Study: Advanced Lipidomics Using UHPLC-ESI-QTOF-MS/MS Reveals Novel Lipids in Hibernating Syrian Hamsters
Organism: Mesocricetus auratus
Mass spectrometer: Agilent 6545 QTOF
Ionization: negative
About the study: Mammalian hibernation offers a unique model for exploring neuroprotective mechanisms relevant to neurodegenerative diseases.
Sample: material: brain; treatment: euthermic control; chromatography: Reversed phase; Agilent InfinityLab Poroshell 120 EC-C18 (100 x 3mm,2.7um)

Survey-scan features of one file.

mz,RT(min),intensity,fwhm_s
311.037,0.72,1.8e3,1
278.088,0.72,1.8e3,2
133.991,0.72,1.6e3,3
323.048,0.72,1.5e3,1
1043.971,0.72,1.5e3,2
345.141,0.72,1.5e3,2
185.055,0.72,1.5e3,2
192.032,0.72,1.5e3,2
103.002,0.72,1.4e3,3
111.045,0.72,1.4e3,3
270.027,0.72,1.4e3,2
289.033,0.72,1.4e3,1
202.035,0.72,1.4e3,2
116.035,0.72,1.3e3,2
241.082,0.72,1.3e3,4
244.046,0.72,1.3e3,3
294.045,0.72,1.2e3,3
469.060,0.72,1.2e3,3
238.038,0.72,1.2e3,1
126.056,0.72,1.2e3,3
253.049,0.72,1.2e3,2
274.104,0.72,1.1e3,2
158.046,0.72,1.1e3,3
202.072,0.72,9.7e2,3
162.024,0.72,8.8e2,3
136.891,0.73,5.4e3,2
154.013,0.73,4.5e3,2
147.029,0.73,4.4e3,2
309.022,0.73,4.4e3,2
126.019,0.73,4.4e3,2
172.988,0.73,4.1e3,2
189.040,0.73,3.5e3,2
144.030,0.73,3.4e3,2
287.049,0.73,3.3e3,2
156.066,0.73,2.7e3,3
100.040,0.73,2.3e3,4
138.055,0.73,2.1e3,3
230.067,0.73,2.0e3,3
175.024,0.73,1.8e3,3
220.029,0.73,1.8e3,3
110.025,0.73,1.7e3,3
958.971,0.73,1.6e3,4
204.050,0.73,1.6e3,3
258.060,0.73,1.5e3,2
181.991,0.73,1.3e3,3
181.015,0.73,1.2e3,3
248.077,0.73,1.2e3,2
225.985,0.73,1.0e3,2
103.040,0.73,1.0e3,4
232.083,0.73,9.8e2,2
233.078,0.73,8.1e2,3
168.027,0.74,5.8e3,3
162.894,0.74,5.2e3,2
160.896,0.74,4.7e3,2
232.046,0.74,4.1e3,2
130.992,0.74,2.0e3,8
220.852,0.75,2.0e3,1
101.002,0.75,2.0e3,5
185.995,0.75,1.3e3,1
282.083,0.75,8.2e2,2
181.071,0.75,4.8e3,3
171.028,0.75,4.7e3,3
1083.983,0.75,4.5e3,3
239.077,0.75,4.4e3,2
201.037,0.75,4.3e3,2
430.072,0.75,3.4e3,2
148.981,0.75,3.3e3,2
243.062,0.75,3.2e3,4
126.003,0.75,3.0e3,3
242.076,0.75,2.7e3,2
203.020,0.75,2.2e3,2
222.098,0.75,2.2e3,2
209.066,0.75,2.1e3,2
188.020,0.75,1.9e3,2
230.986,0.75,1.9e3,5
257.077,0.75,1.9e3,5
244.985,0.75,1.7e3,2
283.113,0.75,1.6e3,3
220.082,0.75,1.6e3,4
184.002,0.75,1.6e3,4
143.035,0.75,1.4e3,4
236.021,0.75,1.2e3,3
194.987,0.75,1.1e3,3
213.015,0.75,9.2e2,4
220.003,0.75,8.1e2,4
186.114,0.75,7.9e2,4
222.134,0.76,5.1e3,2
269.087,0.76,4.3e3,2
1085.893,0.76,4.1e3,3
184.059,0.76,3.3e3,2
108.902,0.76,3.2e3,3
227.065,0.76,3.1e3,2
223.019,0.76,2.9e3,3
310.115,0.76,2.8e3,2
356.116,0.76,2.8e3,2
139.984,0.76,1.9e3,3
228.039,0.76,1.8e3,2
305.023,0.76,1.6e3,2
206.010,0.76,1.5e3,4
251.991,0.76,1.5e3,2
217.010,0.76,1.4e3,2
101.072,0.76,1.3e3,4
252.145,0.76,1.2e3,2
217.031,0.76,1.1e3,3
333.094,0.76,1.1e3,2
314.088,0.76,9.2e2,2
266.004,0.76,8.8e2,3
396.126,0.76,8.7e2,2
187.002,0.76,8.2e2,2
200.032,0.76,8.1e2,2
164.039,0.77,3.1e3,2
451.328,0.77,3.1e3,7
183.005,0.77,2.0e3,4
320.997,0.77,2.0e3,2
180.990,0.77,1.7e3,4
238.994,0.77,1.4e3,5
336.972,0.77,1.4e3,2
325.125,0.77,1.4e3,3
169.985,0.77,1.3e3,10
273.049,0.77,1.3e3,2
266.089,0.77,1.2e3,2
197.020,0.77,1.2e3,3
298.114,0.77,1.1e3,3
418.973,0.77,1.1e3,2
434.948,0.77,9.4e2,2
1062.017,0.77,7.6e2,5
1077.991,0.77,7.2e2,4
116.072,0.78,5.3e3,2
107.036,0.78,3.5e3,3
277.073,0.78,2.3e3,1
209.104,0.78,1.7e3,2
131.046,0.78,1.4e3,3
234.019,0.78,9.7e2,3
204.123,0.78,8.8e2,3
109.041,0.78,7.8e2,8
198.978,0.78,7.6e2,3
125.003,0.79,2.3e3,3
189.057,0.79,1.7e3,2
122.025,0.79,1.5e3,4
149.044,0.79,1.3e3,6
205.052,0.80,5.3e3,3
114.024,0.80,5.3e3,4
117.036,0.80,2.3e3,3
207.048,0.80,2.0e3,3
225.058,0.80,1.9e3,3
181.033,0.80,1.9e3,3
204.055,0.80,1.7e3,3
140.977,0.80,1.5e3,2
126.058,0.80,1.5e3,3
206.048,0.80,1.3e3,2
212.090,0.80,1.3e3,4
228.160,0.80,1.2e3,5
262.050,0.80,9.8e2,5
159.103,0.80,9.3e2,5
177.038,0.80,9.2e2,3
109.009,0.80,3.3e3,3
122.961,0.80,2.7e3,2
161.023,0.80,1.8e3,2
155.012,0.80,1.5e3,3
203.082,0.80,1.3e3,4
124.962,0.80,1.1e3,3
228.064,0.80,1.0e3,4
121.963,0.80,7.9e2,3
246.075,0.80,7.7e2,4
105.053,0.80,7.6e2,2
142.967,0.80,7.5e2,3
144.045,0.81,4.6e3,4
171.102,0.81,3.0e3,4
125.097,0.81,2.6e3,4
131.011,0.81,2.3e3,3
169.086,0.81,2.3e3,4
172.039,0.81,2.2e3,2
201.113,0.81,1.9e3,3
147.045,0.81,1.7e3,4
276.066,0.81,1.7e3,4
207.982,0.81,1.7e3,5
330.979,0.81,1.6e3,4
166.050,0.81,1.6e3,4
280.982,0.81,1.5e3,5
183.102,0.81,1.2e3,4
188.036,0.81,1.0e3,2
161.005,0.81,1.0e3,2
132.012,0.81,1.0e3,3
127.113,0.81,9.4e2,4
165.053,0.81,8.1e2,2
202.051,0.81,7.2e2,6
148.040,0.82,5.3e3,3
151.995,0.82,3.7e3,18
253.082,0.82,2.9e3,2
1006.009,0.82,2.3e3,5
187.976,0.82,1.9e3,7
166.972,0.82,1.1e3,5
249.026,0.82,9.9e2,6
369.228,0.82,9.5e2,7
218.078,0.82,8.1e2,4
167.970,0.83,4.6e3,7
208.979,0.83,3.0e3,4
233.052,0.83,1.8e3,7
195.041,0.83,1.7e3,2
172.998,0.83,1.4e3,12
177.015,0.83,1.4e3,4
380.977,0.83,1.2e3,3
253.059,0.83,1.2e3,4
185.118,0.83,1.0e3,5
146.965,0.83,9.1e2,3
139.113,0.83,7.5e2,3
121.029,0.84,5.3e3,3
188.972,0.84,4.2e3,6
173.117,0.84,2.3e3,3
177.055,0.84,1.3e3,4
537.343,0.84,1.1e3,13
200.129,0.84,1.1e3,3
172.001,0.84,1.0e3,11
192.989,0.84,9.7e2,6
252.062,0.84,9.7e2,4
225.160,0.85,5.3e3,213
377.232,0.85,1.2e3,6
375.219,0.85,1.1e3,9
269.033,0.85,9.2e2,6
205.086,0.85,7.6e2,4
193.088,0.85,3.4e3,3
270.207,0.85,1.5e3,2
374.221,0.85,1.2e3,16
207.998,0.85,1.2e3,5
354.236,0.85,8.1e2,4
197.118,0.85,8.0e2,5
376.219,0.85,7.7e2,12
191.071,0.85,7.6e2,7
251.989,0.85,7.4e2,17
194.087,0.85,7.4e2,2
219.102,0.86,4.4e3,3
192.026,0.86,2.0e3,7
353.232,0.86,2.0e3,5
177.091,0.86,1.0e3,4
430.972,0.86,9.4e2,3
333.077,0.86,9.1e2,6
368.059,0.87,5.1e3,2
214.145,0.87,4.2e3,3
168.102,0.87,2.4e3,3
149.060,0.87,2.0e3,2
168.042,0.87,1.0e3,17
309.171,0.87,8.8e2,4
229.145,0.87,7.8e2,3
213.149,0.87,7.2e2,8
111.081,0.87,7.2e2,2
187.133,0.88,2.3e3,3
223.027,0.88,2.2e3,3
198.115,0.88,1.0e3,2
285.205,0.88,9.5e2,2
273.112,0.88,9.5e2,4
199.133,0.88,7.7e2,7
352.064,0.88,7.6e2,2
165.979,0.89,2.3e3,3
236.105,0.89,1.5e3,2
487.305,0.89,1.2e3,13
221.154,0.89,1.1e3,2
351.218,0.89,1.1e3,5
207.102,0.89,1.0e3,3
232.046,0.89,8.3e2,3
195.051,0.90,7.9e2,8
226.179,0.90,7.9e2,3
426.967,0.90,1.2e3,2
211.133,0.90,1.1e3,3
101.934,0.90,8.9e2,13
153.092,0.90,8.6e2,3
257.081,0.90,8.3e2,5
166.977,0.90,7.4e2,6
165.055,0.91,1.9e3,2
213.055,0.92,5.0e3,5
239.128,0.92,1.1e3,3
228.160,0.92,9.7e2,3
195.138,0.92,7.9e2,3
115.920,0.93,7.4e2,23
152.034,0.94,1.4e3,4
514.324,0.94,1.2e3,22
197.060,0.94,9.2e2,3
368.092,0.94,8.1e2,2
401.240,0.95,1.1e3,20
359.222,0.95,1.3e3,9
173.104,0.96,1.5e3,19
311.222,0.96,8.5e2,5
158.975,0.96,7.7e2,9
241.180,0.96,7.6e2,8
227.066,0.96,7.4e2,13
247.043,0.97,7.6e2,3
277.181,0.98,3.6e3,3
297.047,0.98,1.6e3,3
255.196,0.98,8.7e2,4
335.222,0.99,1.9e3,2
157.123,1.00,5.8e3,2
249.149,1.00,3.6e3,4
337.237,1.00,9.0e2,3
257.175,1.00,7.5e2,5
255.107,1.00,7.4e2,30
409.107,1.01,2.1e3,6
154.062,1.02,3.7e3,21
239.060,1.03,5.6e3,4
240.060,1.03,1.1e3,3
241.056,1.03,1.0e3,3
191.108,1.03,7.7e2,3
131.082,1.04,9.7e2,22
177.092,1.05,8.5e2,3
236.015,1.05,7.9e2,17
193.087,1.06,1.2e3,7
329.047,1.08,2.5e3,3
269.212,1.08,2.1e3,13
271.228,1.09,1.1e3,7
145.098,1.09,1.0e3,33
395.244,1.10,7.4e2,2
219.102,1.10,1.2e3,2
171.139,1.11,3.3e3,3
341.211,1.11,1.1e3,5
453.369,1.12,1.3e3,4
161.006,1.13,2.7e3,40
194.082,1.13,1.2e3,3
298.931,1.14,9.4e2,14
347.092,1.14,7.3e2,4
289.086,1.15,2.4e3,3
263.165,1.15,1.1e3,2
159.010,1.16,8.7e2,11
317.212,1.18,1.4e3,3
301.217,1.18,7.6e2,3
267.196,1.19,7.2e2,12
313.237,1.20,8.2e2,5
265.147,1.25,4.1e3,3
289.087,1.25,2.2e3,6
297.152,1.25,1.9e3,6
243.196,1.26,8.7e2,4
185.155,1.27,1.8e3,3
223.024,1.27,8.1e2,6
345.243,1.28,8.6e2,3
208.097,1.30,2.9e3,3
178.973,1.31,9.3e2,22
160.010,1.32,8.2e2,33
297.243,1.36,4.9e3,4
295.227,1.37,3.0e3,4
309.173,1.40,2.0e3,4
317.211,1.42,1.7e3,3
233.154,1.43,8.4e2,3
223.027,1.44,1.4e3,6
311.168,1.45,5.3e3,8
347.258,1.45,9.3e2,8
299.258,1.45,8.7e2,8
319.228,1.47,2.5e3,4
341.211,1.49,8.8e2,3
250.144,1.50,1.7e3,3
353.200,1.50,1.7e3,2
343.228,1.51,2.2e3,4
216.978,1.52,1.2e3,46
666.058,1.54,7.2e2,6
619.288,1.55,1.6e3,3
269.212,1.56,1.2e3,4
200.954,1.58,1.0e3,53
590.249,1.65,1.5e3,4
619.288,1.65,3.4e3,3
225.186,1.67,4.8e3,4
373.045,1.68,9.6e2,4
325.184,1.70,5.0e3,11
123.969,1.70,2.2e3,101
433.316,1.70,1.7e3,10
555.272,1.71,1.9e3,4
441.203,1.71,1.9e3,3
297.243,1.72,2.2e3,8
431.301,1.73,3.5e3,5
293.178,1.73,2.3e3,4
410.236,1.73,1.2e3,3
531.273,1.75,7.2e2,4
285.181,1.75,2.7e3,313
169.972,1.76,1.0e3,15
360.254,1.78,1.6e3,3
271.228,1.80,8.7e2,12
102.974,1.81,1.0e3,6
146.966,1.82,1.2e3,21
428.338,1.85,8.9e2,13
282.957,1.91,2.4e3,68
364.960,1.92,1.5e3,59
430.353,1.94,9.2e2,3
528.965,1.94,7.4e2,28
626.346,1.95,1.1e3,4
388.285,1.95,1.9e3,4
552.330,1.95,1.2e3,5
226.164,1.95,1.0e3,40
446.963,1.96,1.2e3,54
342.265,1.98,3.2e3,3
251.201,2.00,1.8e3,4
169.984,2.00,1.0e3,33
431.301,2.00,3.0e3,4
602.346,2.00,1.7e3,3
239.201,2.03,4.3e3,4
571.288,2.03,1.8e3,4
450.262,2.03,1.2e3,4
688.283,2.03,9.7e2,3
606.281,2.04,1.8e3,4
433.316,2.04,1.3e3,4
337.205,2.04,8.1e2,4
522.283,2.06,1.1e3,5
217.003,2.07,2.9e3,182
626.346,2.08,5.6e3,4
301.217,2.09,3.8e3,4
582.281,2.09,1.4e3,4
